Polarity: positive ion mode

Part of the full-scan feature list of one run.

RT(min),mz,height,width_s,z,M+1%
0.05,145.934,2.9e1,7,-,-
0.10,113.965,5.5e1,36,-,-
0.11,186.959,2.1e1,5,-,-
0.17,128.953,4.2e1,28,-,-
0.19,186.962,2.1e1,6,-,-
0.20,158.962,6.5e1,13,-,-
0.20,145.932,2.2e1,9,-,-
0.31,186.959,2.1e1,13,-,-
0.40,145.931,2.3e1,3,-,-
0.50,145.933,2.2e1,6,-,-
0.62,143.962,1.9e1,8,-,-
0.63,128.953,3.1e1,3,-,-
0.64,130.970,2.9e1,3,-,-
0.68,146.166,2.4e1,6,-,-
0.70,301.901,6.5e1,4,-,-
0.70,756.837,5.8e1,3,-,-
0.70,451.899,5.3e1,4,-,-
0.70,684.822,3.1e1,4,-,-
0.70,129.044,3.0e1,3,-,-
0.70,931.758,2.6e1,3,-,-
0.71,524.906,9.0e1,4,-,-
0.71,256.942,7.8e1,4,-,-
0.71,412.918,7.7e1,3,-,-
0.71,269.948,7.2e1,3,-,-
0.71,327.896,6.9e1,4,-,-
0.71,452.900,6.6e1,3,-,-
0.71,443.875,6.3e1,4,-,-
0.71,285.896,6.3e1,4,-,-
0.71,611.892,6.2e1,4,-,-
0.71,525.903,6.2e1,4,-,-
0.71,901.783,5.6e1,3,-,-
0.71,757.828,5.6e1,2,-,-
0.71,117.948,5.6e1,4,-,-
0.71,869.825,5.5e1,3,1,85
0.71,754.855,5.5e1,3,-,-
0.71,498.901,5.3e1,4,-,-
0.71,482.854,5.2e1,4,-,-
0.71,899.795,5.1e1,3,-,-
0.71,584.889,5.1e1,4,-,-
0.71,900.786,4.6e1,3,-,-
0.71,727.846,4.5e1,4,1,70
0.71,496.908,4.5e1,4,-,-
0.71,398.830,4.4e1,3,-,-
0.71,682.830,4.1e1,3,-,-
0.71,842.814,3.5e1,3,-,-
0.71,898.805,3.3e1,2,-,-
0.71,242.001,3.2e1,3,-,-
0.71,153.035,2.3e1,3,-,-
0.71,944.281,2.0e1,3,-,-
0.72,450.897,8.4e1,3,-,-
0.72,557.851,7.8e1,4,-,-
0.72,300.903,7.1e1,3,-,-
0.72,483.857,6.8e1,4,-,-
0.72,558.847,6.5e1,2,-,-
0.72,610.890,6.5e1,3,-,-
0.72,296.943,6.1e1,4,-,-
0.72,529.863,5.4e1,4,-,-
0.72,110.317,5.0e1,3,-,-
0.72,758.823,4.5e1,3,-,-
0.72,100.026,4.4e1,5,-,-
0.72,583.896,4.2e1,4,-,-
0.72,133.000,3.9e1,4,-,-
0.72,110.545,3.8e1,3,-,-
0.72,123.041,3.6e1,4,-,-
0.72,232.925,3.5e1,4,-,-
0.72,567.839,3.2e1,4,-,-
0.72,841.829,3.0e1,3,-,-
0.72,636.812,2.9e1,2,-,-
0.72,986.768,2.7e1,3,-,-
0.72,110.263,2.6e1,3,-,-
0.72,668.762,2.5e1,4,-,-
0.72,597.827,2.2e1,4,-,-
0.72,151.950,1.9e1,4,-,-
0.72,796.801,1.9e1,3,-,-
0.73,411.922,6.8e1,4,-,-
0.73,785.818,6.0e1,3,-,-
0.73,731.750,6.0e1,3,-,-
0.73,528.875,5.7e1,4,-,-
0.73,105.005,5.0e1,4,-,-
0.73,816.771,3.3e1,4,-,-
0.73,152.040,3.1e1,4,-,-
0.73,1015.745,2.7e1,3,-,-
0.73,145.940,2.4e1,5,-,-
0.73,715.772,2.4e1,3,-,-
0.74,481.856,8.2e1,4,-,-
0.74,330.853,5.5e1,4,-,-
0.74,475.785,5.4e1,3,-,-
0.74,588.817,3.9e1,4,-,-
0.74,512.812,3.7e1,4,-,-
0.74,538.877,2.7e1,2,-,-
0.74,116.987,2.8e1,5,-,-
0.78,276.874,7.5e1,3,-,-
0.84,350.774,4.2e1,2,-,-
0.85,120.067,6.2e1,3,-,-
0.85,149.064,6.5e1,4,-,-
0.86,252.971,7.7e1,4,-,-
0.86,134.051,5.7e1,4,-,-
0.86,177.065,5.2e1,5,-,-
0.89,159.055,4.5e1,2,-,-
0.92,109.029,6.2e1,4,-,-
0.92,106.049,2.5e1,7,-,-
0.92,1804.588,2.1e1,2,-,-
0.93,1209.368,7.9e1,2,-,-
0.93,1049.312,7.0e1,3,-,-
0.93,136.062,7.0e1,2,-,-
0.93,364.067,6.9e1,2,-,-
0.93,112.051,6.4e1,2,-,-
0.93,1227.353,6.4e1,3,-,-
0.93,1027.360,6.0e1,2,-,-
0.93,268.101,5.2e1,3,-,-
0.93,1569.485,4.3e1,2,-,-
0.93,187.108,3.7e1,2,-,-
0.93,945.267,3.3e1,2,-,-
0.93,351.071,2.9e1,6,-,-
0.93,115.037,2.5e1,5,-,-
0.94,247.045,8.9e1,9,-,-
0.94,696.216,7.9e1,3,2,98
0.94,1751.041,6.3e1,3,1,44
0.94,835.763,5.1e1,2,-,-
0.94,1922.109,4.9e1,2,-,-
0.94,1054.317,4.4e1,2,-,-
0.94,867.779,3.8e1,3,-,-
0.94,558.089,3.7e1,4,-,-
0.94,189.043,2.5e1,5,-,-
0.95,613.158,8.2e1,5,-,-
0.95,576.102,6.7e1,5,-,-
0.95,514.129,6.6e1,4,-,-
0.95,448.167,6.1e1,3,-,-
0.95,462.186,6.1e1,4,-,-
0.95,381.542,6.0e1,3,-,-
0.95,264.023,5.5e1,6,-,-
0.95,712.191,5.5e1,3,-,-
0.95,541.134,5.1e1,4,-,-
0.95,491.181,5.0e1,4,-,-
0.95,645.168,3.5e1,4,-,-
0.96,229.156,8.5e1,3,-,-
0.96,1139.246,7.5e1,3,-,-
0.96,265.017,6.8e1,10,-,-
0.96,1141.242,5.0e1,4,-,-
0.96,525.664,3.8e1,4,-,-
0.96,1201.236,8.4e1,5,1,57
0.96,1544.369,6.1e1,2,-,-
0.96,414.043,2.7e1,4,-,-
0.96,1242.221,2.6e1,5,-,-
0.97,805.182,5.5e1,9,-,-
0.97,1241.190,4.3e1,4,-,-
0.97,553.057,3.4e1,7,-,-
0.97,1141.221,2.7e1,6,-,-
0.98,1239.200,7.8e1,6,-,-
0.98,169.013,5.1e1,3,-,-
0.99,261.052,6.0e1,4,-,-
0.99,244.993,6.0e1,3,-,-
0.99,227.017,4.5e1,3,-,-
1.00,455.011,5.7e1,5,-,-
1.00,799.135,4.4e1,5,-,-
1.00,519.000,4.2e1,4,-,-
1.00,499.123,3.8e1,5,-,-
1.00,143.036,2.9e1,4,-,-
1.00,305.139,2.3e1,5,-,-
1.01,897.077,4.2e1,4,-,-
1.01,463.066,3.3e1,9,-,-
1.01,554.963,2.2e1,5,-,-
1.01,276.113,3.4e1,5,-,-
1.02,708.231,2.4e1,4,-,-
1.04,476.155,5.1e1,5,-,-
1.04,519.005,3.6e1,3,-,-
1.04,448.166,2.1e1,3,-,-
1.04,775.126,2.0e1,6,-,-
1.05,837.130,5.4e1,9,-,-
1.05,776.109,4.6e1,8,-,-
1.05,576.095,4.3e1,4,-,-
1.05,874.088,3.2e1,5,-,-
1.06,836.129,3.4e1,10,-,-
1.06,165.056,3.1e1,6,-,-
1.06,397.048,2.3e1,6,-,-
1.07,396.034,6.2e1,14,-,-
1.07,275.993,5.0e1,9,-,-
1.07,264.019,2.9e1,10,-,-
1.07,495.016,3.9e1,6,-,-
1.08,230.995,3.2e1,6,-,-
1.08,455.106,2.8e1,8,-,-
1.10,494.016,2.2e1,9,-,-
1.10,189.036,2.0e1,6,-,-
1.10,143.035,2.0e1,5,-,-
1.12,293.069,1.9e1,3,-,-
1.12,123.045,3.3e1,5,-,-
1.12,306.002,2.4e1,4,-,-
1.13,130.052,3.6e1,5,-,-
1.14,531.064,2.1e1,8,-,-
1.16,247.043,7.3e1,15,-,-
1.18,366.108,2.0e1,7,-,-
1.19,165.056,4.2e1,5,-,-
1.21,150.060,1.9e1,6,-,-
1.22,543.135,7.8e1,7,-,-
1.23,363.005,3.7e1,6,-,-
1.23,325.045,4.6e1,4,-,-
1.23,277.115,3.5e1,3,-,-
1.23,123.048,3.3e1,6,-,-
1.27,495.013,2.9e1,9,-,-
1.28,275.998,4.5e1,9,-,-
